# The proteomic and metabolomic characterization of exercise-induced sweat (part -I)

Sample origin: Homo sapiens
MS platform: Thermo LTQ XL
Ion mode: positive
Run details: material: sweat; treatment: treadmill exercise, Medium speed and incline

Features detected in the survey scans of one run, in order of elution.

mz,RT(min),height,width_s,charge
409.152,0.09,1.2e5,2,-
186.879,0.11,1.4e5,3,-
73.076,0.11,1.0e5,2,-
124.087,0.13,1.2e5,1,-
195.123,0.14,1.2e5,1,-
75.099,0.19,1.1e5,2,-
90.055,0.20,1.1e5,5,-
186.880,0.27,1.2e5,2,-
73.076,0.30,9.2e4,1,-
86.096,0.33,8.7e4,1,-
87.091,0.33,1.2e5,3,-
217.104,0.34,1.3e5,1,-
75.099,0.34,9.2e4,2,-
86.096,0.38,9.0e4,2,-
186.859,0.39,1.3e5,2,-
90.055,0.45,1.1e5,5,-
86.096,0.50,9.9e4,2,-
83.060,0.54,1.2e5,1,-
90.055,0.57,1.0e5,1,-
180.159,0.57,1.3e5,1,-
351.213,0.60,1.3e5,1,-
284.169,0.61,1.3e5,1,-
168.123,0.67,1.3e5,2,-
73.076,0.73,1.1e5,1,-
124.086,0.74,1.1e5,1,-
284.208,0.76,1.1e5,1,-
87.091,0.78,1.2e5,2,-
186.871,0.78,1.4e5,1,-
90.055,0.82,1.2e5,5,-
124.087,0.82,1.1e5,1,-
86.096,0.83,1.2e5,1,-
87.091,0.84,1.2e5,2,-
73.076,0.90,1.2e5,1,-
81.988,0.90,1.3e5,3,-
87.092,0.96,1.1e5,4,-
90.055,0.96,1.2e5,3,-
130.159,0.98,1.2e5,3,-
186.891,1.01,1.3e5,2,-
87.091,1.04,1.3e5,2,-
73.076,1.05,1.2e5,5,-
